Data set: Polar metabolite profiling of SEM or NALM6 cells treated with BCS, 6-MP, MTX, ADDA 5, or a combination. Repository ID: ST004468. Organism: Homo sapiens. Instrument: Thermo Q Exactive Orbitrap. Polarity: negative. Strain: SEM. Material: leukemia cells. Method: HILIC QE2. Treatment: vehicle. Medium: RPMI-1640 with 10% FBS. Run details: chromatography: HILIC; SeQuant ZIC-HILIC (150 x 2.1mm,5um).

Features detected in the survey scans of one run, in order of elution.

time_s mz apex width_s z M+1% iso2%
390 165.998 3.9e5 13 - - -
390 123.010 3.9e5 10 - - -
390 289.029 3.8e5 5 - - -
390 80.965 3.6e5 13 - - -
390 152.986 3.5e5 10 - - -
390 183.000 3.5e5 15 - - -
390 154.982 3.3e5 10 - - -
390 229.977 3.1e5 10 - - -
390 143.109 2.9e5 12 - - -
390 333.042 2.8e5 6 - - -
390 151.995 2.8e5 15 - - -
390 87.883 2.7e5 7 - - -
390 139.024 2.6e5 12 - - -
390 214.010 2.5e5 10 - - -
390 168.013 2.4e5 10 - - -
390 197.977 2.4e5 6 - - -
390 156.002 2.4e5 12 - - -
390 153.990 2.3e5 13 - - -
392 335.017 4.0e6 6 - - -
392 586.993 3.4e6 4 1 18 7
392 555.021 3.1e6 4 1 24 -
392 409.043 2.9e6 4 1 16 -
392 351.012 2.4e6 6 1 14 -
392 367.006 2.3e6 6 1 20 10
392 390.037 1.6e6 4 - - -
392 379.978 1.5e6 6 - - -
392 537.009 1.5e6 4 1 17 -
392 426.937 1.4e6 3 - - -
392 246.023 1.4e6 4 - - -
392 436.045 1.1e6 6 - - -
392 625.951 1.0e6 4 - - -
392 395.954 9.5e5 6 - - -
392 394.757 8.6e5 6 1 20 13
392 408.047 8.4e5 4 - - -
392 316.040 7.0e5 4 - - -
392 594.978 6.4e5 7 - - -
392 373.022 6.1e5 4 - - -
392 398.956 5.9e5 4 - - -
392 261.010 5.6e5 6 1 16 -
392 593.979 5.4e5 3 - - -
392 458.903 4.7e5 3 - - -
392 395.939 4.6e5 6 - - -
392 366.987 4.5e5 5 - - -
392 278.983 4.4e5 6 - - -
392 382.966 4.2e5 6 - - -
392 413.084 4.1e5 7 1 23 -
392 378.970 4.0e5 7 - - -
392 321.985 3.9e5 3 - - -
392 427.055 3.9e5 6 - - -
392 364.063 3.8e5 3 - - -
392 407.028 3.2e5 3 - - -
392 247.011 3.1e5 7 - - -
392 286.919 3.0e5 7 - - -
392 278.012 2.8e5 7 - - -
392 425.004 2.7e5 6 - - -
392 365.976 2.7e5 4 - - -
392 289.037 2.5e5 3 - - -
392 396.934 2.5e5 6 - - -
392 408.059 2.2e5 4 - - -
392 584.977 2.2e5 9 1 32 -
392 390.050 2.2e5 6 - - -
392 605.003 2.0e5 10 - - -
392 382.981 2.0e5 4 - - -
392 187.023 1.4e6 10 1 10 -
392 126.987 9.1e5 10 - - -
392 192.031 4.0e5 13 - - -
392 115.005 3.7e5 22 - - -
392 154.005 3.3e5 7 - - -
392 127.005 2.9e5 15 - - -
392 178.993 2.7e5 15 - - -
392 199.991 2.4e5 22 - - -
393 275.029 3.1e5 6 - - -
393 395.945 2.7e5 7 - - -
393 275.000 2.4e5 3 - - -
393 197.997 2.2e5 6 - - -
393 153.947 2.0e5 12 - - -
395 87.009 1.4e6 15 - - -
395 106.997 5.0e5 13 - - -
396 727.998 1.0e6 10 - - -
396 336.020 7.4e5 4 - - -
396 154.016 7.2e5 9 - - -
396 128.037 6.1e5 21 - - -
396 75.009 3.6e5 21 - - -
396 98.025 3.3e5 21 - - -
396 196.041 2.6e5 10 - - -
396 319.003 2.1e5 12 - - -
396 401.058 2.1e5 14 - - -
396 246.042 2.0e5 8 - - -
396 246.006 2.0e5 6 - - -
396 215.995 2.0e5 4 - - -
398 272.002 2.0e6 14 - - -
398 383.047 5.5e5 6 - - -
399 109.042 6.3e5 7 - - -
399 83.025 5.5e5 9 - - -
401 394.944 1.4e6 4 - - -
401 261.010 5.1e5 23 - - -
401 278.983 3.0e5 3 - - -
401 307.004 2.8e5 13 - - -
401 275.028 2.5e5 11 - - -
401 123.058 2.0e5 7 - - -
402 276.987 3.6e6 15 - - -
402 245.972 9.4e5 3 - - -
402 426.937 8.8e5 22 - - -
402 308.990 6.2e5 11 - - -
402 394.757 4.7e5 16 - - -
402 105.020 4.7e5 21 - - -
402 261.996 3.9e5 10 - - -
402 410.959 3.5e5 3 - - -
402 157.124 3.5e5 18 - - -
402 398.956 3.4e5 13 - - -
402 110.026 3.3e5 6 - - -
402 153.993 3.2e5 4 - - -
402 330.046 2.7e5 4 - - -
402 395.179 2.7e5 9 - - -
402 307.000 2.3e5 9 - - -
402 407.028 2.3e5 8 - - -
402 257.996 2.2e5 4 - - -
403 337.013 3.9e5 66 - - -
404 74.025 2.3e5 13 - - -
404 220.008 2.1e5 10 - - -
405 409.043 1.6e6 10 - - -
405 408.060 3.5e5 6 - - -
405 246.024 2.0e6 4 1 13 -
405 390.037 1.2e6 10 - - -
405 316.040 6.6e5 10 - - -
405 408.047 4.2e5 10 - - -
405 458.903 3.5e5 10 - - -
405 289.037 2.6e5 4 - - -
405 295.885 2.6e5 6 - - -
405 233.016 2.5e5 7 - - -
405 394.923 2.4e5 11 - - -
405 297.883 2.0e5 7 - - -
408 246.018 6.0e5 21 1 13 -
408 247.011 2.8e5 24 - - -
409 726.996 3.8e6 9 1 30 13
409 138.021 3.1e6 7 1 8 -
409 198.991 1.5e6 53 - - -
409 233.031 1.3e6 4 - - -
409 812.923 9.5e5 9 1 35 -
409 272.002 9.3e5 3 - - -
409 199.983 8.5e5 53 - - -
409 126.987 6.1e5 13 - - -
409 213.982 4.7e5 49 - - -
409 164.990 3.6e5 12 - - -
409 84.333 3.1e5 9 - - -
409 226.997 2.9e5 3 - - -
409 123.010 2.8e5 47 - - -
409 183.988 2.7e5 16 - - -
409 154.982 2.4e5 12 - - -
409 98.743 2.3e5 13 - - -
409 199.023 2.2e5 7 - - -
409 275.029 2.2e5 15 - - -
409 130.089 2.1e5 25 - - -
411 792.939 1.2e6 9 1 32 -
411 218.024 3.3e5 12 - - -
414 233.031 1.2e6 3 - - -
414 272.002 7.3e5 4 - - -
414 780.951 5.6e5 19 1 33 -
414 226.997 3.9e5 3 - - -
414 384.975 3.7e5 25 - - -
414 553.004 3.5e5 30 1 29 -
414 108.005 2.7e5 16 - - -
414 216.031 2.0e5 12 - - -
415 192.031 2.5e5 52 - - -
417 111.010 1.8e6 7 - - -
418 138.021 3.2e6 46 - - -
418 169.993 2.7e6 13 1 5 -
418 110.992 1.7e6 13 1 4 -
418 99.009 1.4e6 6 - - -
418 182.010 1.3e6 53 - - -
418 245.971 9.4e5 3 - - -
418 277.943 8.4e5 3 - - -
418 122.992 7.4e5 6 - - -
418 135.058 3.8e5 6 - - -
418 410.959 3.3e5 3 - - -
418 193.008 2.5e5 15 - - -
418 168.985 2.2e5 13 - - -
418 230.990 2.2e5 3 - - -
420 75.009 8.7e5 6 - - -
420 102.020 3.9e5 38 - - -
421 147.031 4.0e6 29 1 6 -
421 145.016 1.7e6 32 1 6 -
421 226.997 1.4e6 4 - - -
421 106.997 5.7e5 7 - - -
421 136.042 4.8e5 16 - - -
421 228.994 4.3e5 3 - - -
424 416.947 5.4e5 37 - - -
424 143.000 2.0e6 25 1 5 -
424 347.026 2.7e5 11 - - -
424 122.026 2.6e5 53 - - -
424 330.047 2.5e5 2 - - -
424 245.972 2.1e5 4 - - -
425 229.987 9.8e5 3 1 11 13
425 274.000 4.4e5 3 - - -
425 303.974 3.9e5 3 - - -
425 273.976 3.4e5 3 - - -
425 275.979 3.3e5 3 - - -
426 254.016 2.2e5 11 - - -
427 122.087 9.7e5 18 - - -
429 116.073 7.7e5 18 - - -
430 337.042 7.7e5 12 1 13 -
430 163.026 2.9e6 15 1 5 -
430 355.052 2.3e6 7 1 11 3
430 330.047 2.5e5 4 - - -
431 335.043 3.2e5 7 - - -
431 381.049 2.0e5 8 - - -
432 201.026 5.6e5 18 - - -
432 213.089 4.4e5 13 - - -
433 382.965 1.1e6 21 - - -
433 141.021 3.0e6 6 - - -
433 363.038 1.8e6 10 1 12 69
433 291.053 2.7e5 9 - - -
433 774.963 2.3e5 7 - - -
433 782.949 2.2e5 7 - - -
433 386.973 2.2e5 11 - - -
433 246.031 2.2e5 8 - - -
434 557.019 3.2e5 8 - - -
435 114.057 3.3e6 18 1 6 -
435 323.062 2.4e6 13 1 11 4
435 128.037 1.8e6 15 - - -
435 146.047 1.1e6 13 - - -
435 247.027 1.0e6 7 - - -
435 109.042 4.6e5 16 - - -
435 269.078 4.5e5 12 - - -
435 158.015 3.8e5 7 - - -
435 465.070 3.6e5 13 - - -
435 284.041 2.7e5 13 - - -
435 436.046 2.6e5 12 - - -
435 300.073 2.4e5 11 - - -
435 258.062 2.3e5 15 - - -
435 102.028 2.0e5 15 - - -
436 89.024 2.0e6 15 - - -
436 159.012 1.4e6 7 - - -
436 207.052 1.0e6 13 - - -
436 123.058 9.4e5 13 - - -
436 120.071 9.0e5 16 - - -
436 177.041 7.9e5 16 - - -
436 287.041 7.7e5 13 1 15 -
436 439.046 6.6e5 10 1 20 -
436 235.046 5.7e5 8 - - -
436 187.026 4.6e5 10 - - -
436 193.036 3.2e5 15 - - -
436 215.068 3.0e5 12 - - -
436 189.041 2.5e5 15 - - -
436 122.008 2.4e5 15 - - -
436 134.051 2.2e5 10 - - -
436 200.021 2.0e5 7 - - -
437 247.046 9.8e5 13 1 12 -
437 452.041 8.2e5 10 - - -
437 333.047 7.1e5 10 1 14 -
437 378.988 6.6e5 9 1 16 -
437 291.036 4.7e5 13 - - -
437 362.042 4.3e5 12 - - -
437 245.031 4.1e5 12 - - -
437 413.084 4.0e5 13 1 20 -
437 271.057 2.9e5 12 - - -
437 380.055 2.1e5 11 - - -
438 111.010 3.9e6 18 - - -
438 335.062 3.3e6 12 1 13 4
438 141.021 3.2e6 15 1 9 -
438 321.001 3.1e6 12 - - -
438 119.036 3.0e6 10 - - -
438 121.001 2.7e6 12 - - -
438 165.998 2.2e6 12 - - -
438 165.068 2.0e6 12 - - -
438 142.016 1.4e6 13 - - -
438 153.068 1.4e6 15 - - -
438 151.053 1.1e6 15 - - -
438 291.008 1.0e6 11 1 22 -
438 342.094 9.2e5 11 1 11 -
438 217.036 8.8e5 13 - - -
438 256.047 7.6e5 11 1 15 -
438 273.073 7.3e5 13 1 10 -
438 117.021 5.6e5 38 - - -
438 155.047 5.5e5 13 - - -
438 169.063 5.4e5 13 - - -
438 203.021 5.4e5 12 - - -
438 203.038 5.3e5 7 - - -
438 125.026 5.2e5 29 - - -
438 121.042 5.1e5 16 - - -
438 137.037 5.1e5 38 - - -
438 116.037 4.6e5 13 - - -
438 192.052 4.4e5 13 - - -
438 133.042 4.3e5 16 - - -
438 133.016 4.1e5 13 - - -
438 289.057 3.8e5 10 - - -
438 377.054 3.4e5 8 - - -
438 139.053 3.3e5 29 - - -
438 447.059 3.0e5 10 - - -
438 505.002 2.9e5 12 1 30 -
438 571.016 2.8e5 9 1 19 -
438 88.988 2.8e5 23 - - -
438 203.057 2.7e5 12 - - -
438 322.997 2.7e5 11 - - -
438 359.110 2.5e5 12 - - -
438 202.073 2.4e5 12 - - -
438 72.993 2.4e5 25 - - -
438 246.062 2.4e5 18 - - -
438 288.975 2.2e5 14 - - -
438 221.031 2.2e5 11 - - -
438 286.057 2.2e5 12 - - -
438 202.037 2.1e5 15 - - -
438 150.069 2.0e5 15 - - -
438 185.970 2.0e5 21 - - -
438 125.037 2.0e5 13 - - -
439 304.068 2.9e6 11 1 13 -
439 385.089 5.5e5 12 1 18 -
439 390.049 2.7e5 18 - - -
439 301.068 2.6e5 12 - - -
439 457.056 2.1e5 13 - - -
439 353.073 2.0e5 11 - - -
439 230.011 2.7e6 10 1 12 9
439 231.051 2.4e6 13 1 9 -
439 518.963 1.9e6 9 1 20 12
439 153.021 1.6e6 29 1 9 -
439 140.000 8.6e5 13 - - -
439 150.003 8.4e5 12 - - -
439 83.014 8.1e5 25 - - -
439 201.982 7.0e5 10 - - -
439 307.067 6.8e5 10 1 14 13
439 127.005 5.0e5 15 - - -
439 303.084 4.9e5 19 1 11 -
439 183.078 4.7e5 16 - - -
439 199.026 4.7e5 15 - - -
439 174.042 4.5e5 20 - - -
439 124.005 4.4e5 13 - - -
439 313.104 4.3e5 13 - - -
439 381.970 3.4e5 10 - - -
439 263.041 3.3e5 12 - - -
439 149.037 3.2e5 12 - - -
439 229.083 3.1e5 11 - - -
439 257.031 3.0e5 9 - - -
439 274.025 3.0e5 9 - - -
439 319.067 2.9e5 10 - - -
439 373.022 2.7e5 12 - - -
439 425.084 2.6e5 11 - - -
439 393.049 2.6e5 11 - - -
439 126.021 2.5e5 26 - - -
439 169.015 2.5e5 16 - - -
439 407.064 2.4e5 12 - - -
439 513.046 2.3e5 11 - - -
439 313.068 2.2e5 10 - - -
439 319.048 2.2e5 12 - - -
439 504.081 2.1e5 6 - - -
439 244.008 2.1e5 13 - - -
439 227.068 2.0e5 13 - - -
440 431.095 3.2e6 10 1 17 4
440 233.031 1.4e6 16 1 12 -
440 275.021 1.2e6 9 1 11 -
440 493.064 1.2e6 10 1 18 -
440 593.960 7.7e5 10 - - -
440 361.023 7.0e5 7 1 9 -
440 255.063 7.0e5 13 1 13 -
440 492.067 3.2e5 10 - - -
440 124.000 2.7e6 15 1 7 -
440 161.010 1.5e6 12 - - -
440 71.014 1.1e6 16 - - -
440 152.997 7.2e5 12 - - -
440 171.042 5.3e5 12 - - -
440 197.031 4.7e5 10 - - -
440 154.016 4.6e5 54 - - -
440 485.079 4.0e5 18 - - -
440 159.031 3.5e5 29 - - -
440 73.029 3.2e5 20 - - -
440 188.021 3.0e5 13 - - -
440 187.098 2.9e5 15 - - -
440 154.982 2.7e5 19 - - -
440 353.008 2.3e5 30 - - -
440 141.068 2.0e5 13 - - -
442 317.052 3.4e5 13 - - -
442 229.987 3.5e6 3 - - -
442 276.988 2.3e6 3 1 10 -
442 175.026 1.6e6 23 - - -
442 260.993 1.5e6 3 1 12 -
442 228.013 1.4e6 3 - - -
442 586.993 1.2e6 3 1 21 -
442 241.021 1.2e6 10 - - -
442 426.937 1.2e6 3 - - -
442 110.992 1.1e6 6 - - -
442 275.980 1.1e6 3 - - -
442 274.057 1.1e6 12 - - -
442 332.062 9.6e5 4 - - -
442 135.058 8.3e5 15 - - -
442 122.992 7.1e5 6 - - -
442 302.052 7.1e5 18 - - -
442 303.974 6.8e5 4 - - -
442 350.976 5.0e5 13 - - -
442 201.089 4.8e5 18 - - -
442 201.053 4.6e5 16 - - -
442 168.985 3.0e5 9 - - -
442 226.019 2.6e5 4 - - -
442 112.014 2.4e5 18 - - -
442 163.053 2.2e5 15 - - -
442 114.021 2.1e5 25 - - -
442 245.982 2.1e5 4 - - -
442 416.948 2.1e5 6 - - -
442 594.962 2.0e5 10 - - -
443 298.003 9.1e5 13 - - -
443 273.062 6.1e5 15 - - -
443 290.033 5.0e5 13 - - -
